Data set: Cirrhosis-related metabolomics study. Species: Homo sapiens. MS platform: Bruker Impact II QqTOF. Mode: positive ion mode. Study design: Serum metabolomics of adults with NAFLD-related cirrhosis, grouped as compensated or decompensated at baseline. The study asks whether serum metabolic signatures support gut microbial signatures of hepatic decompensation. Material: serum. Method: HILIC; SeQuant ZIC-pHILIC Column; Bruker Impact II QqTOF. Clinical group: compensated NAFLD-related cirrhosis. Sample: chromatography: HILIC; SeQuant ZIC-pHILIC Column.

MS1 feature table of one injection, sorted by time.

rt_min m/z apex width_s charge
6.74 571.365 8.8e2 36 2
6.74 456.230 7.1e2 10 -
6.74 151.102 7.1e2 20 -
6.74 626.896 6.6e2 32 -
6.74 636.420 6.6e2 24 -
6.74 629.411 5.7e2 23 -
6.78 131.123 1.1e3 78 -
6.78 144.107 1.0e3 40 -
6.78 118.054 9.3e2 21 -
6.78 627.903 9.1e2 30 1
6.78 732.564 9.1e2 40 -
6.78 415.218 5.2e2 38 -
6.78 144.988 4.9e2 40 -
6.83 202.150 8.7e2 19 -
6.83 296.124 8.7e2 49 -
6.83 620.894 7.3e2 24 -
6.83 683.442 6.8e2 26 2
6.83 481.358 5.1e2 26 -
6.83 564.351 4.8e2 18 -
6.88 271.100 1.2e3 10 -
6.88 145.038 6.6e2 18 -
6.88 583.267 6.4e2 36 -
6.88 459.261 5.7e2 13 -
6.92 116.075 2.2e3 16 -
6.92 206.090 1.4e3 14 -
6.92 163.048 8.4e2 10 -
6.92 659.384 8.2e2 21 -
6.92 684.943 5.2e2 16 -
6.92 747.483 5.0e2 16 -
6.92 811.535 5.0e2 10 -
6.97 281.112 9.4e2 18 -
6.97 691.447 5.8e2 18 2
6.97 224.081 5.7e2 8 -
6.97 508.348 5.5e2 21 -
6.97 650.417 5.3e2 23 -
6.97 594.373 5.0e2 13 -
6.97 700.462 4.4e2 18 -
6.97 641.906 4.2e2 12 -
6.97 621.403 8.7e2 13 -
6.97 729.600 8.1e2 91 1
6.97 641.376 6.7e2 8 -
6.97 748.992 4.1e2 13 -
7.00 690.571 6.9e2 40 -
7.00 429.289 4.5e2 5 -
7.05 206.072 1.1e3 8 -
7.05 273.092 1.3e3 5 -
7.05 762.398 8.2e2 10 -
7.05 192.109 7.4e2 16 -
7.05 458.209 6.0e2 10 -
7.05 698.329 5.1e2 10 -
7.09 686.395 1.6e3 10 1
7.09 159.034 6.9e2 8 -
7.13 115.055 2.0e3 8 -
7.13 495.291 1.2e3 16 -
7.14 415.179 2.5e3 13 1
7.14 78.070 5.1e2 7 -
7.19 471.292 2.2e3 18 -
7.19 497.307 7.9e2 19 -
7.19 169.103 5.3e2 10 -
7.21 493.291 1.6e3 13 -
7.21 742.487 7.0e2 13 -
7.26 159.082 1.9e3 19 -
7.26 142.055 8.9e2 24 -
7.26 160.140 4.1e2 13 -
7.31 199.089 2.5e3 14 -
7.31 181.078 1.2e3 13 -
7.31 169.068 7.1e2 19 -
7.31 166.079 6.5e2 20 -
7.31 188.133 5.8e2 10 -
7.36 482.333 7.2e2 39 -
7.36 76.043 6.9e2 22 -
7.36 540.378 5.1e2 16 -
7.40 627.299 1.5e3 11 -
7.40 125.076 8.0e2 51 -
7.40 690.572 5.1e2 42 -
7.45 118.055 1.1e3 23 -
7.45 680.489 5.0e2 42 -
7.45 459.259 4.7e2 35 -
7.50 282.107 1.5e3 65 -
7.50 228.202 7.5e2 45 -
7.50 131.123 6.0e2 42 -
7.55 255.098 1.7e3 12 -
7.55 123.016 1.4e3 20 -
7.55 147.071 1.1e3 26 -
7.55 129.059 5.4e2 23 -
7.55 673.537 4.4e2 26 -
7.60 689.568 1.2e3 109 -
7.60 129.071 8.2e2 28 -
7.60 315.239 4.5e2 17 -
7.64 808.594 9.8e2 41 -
7.64 105.005 9.3e2 17 -
7.64 385.170 8.4e2 14 -
7.64 806.580 7.9e2 60 -
7.64 131.021 7.0e2 22 -
7.64 732.562 6.5e2 45 -
7.64 633.262 3.8e2 23 -
7.70 114.071 2.4e3 36 -
7.70 246.213 1.8e3 109 -
7.70 259.100 1.5e3 20 -
7.70 559.161 1.1e3 8 -
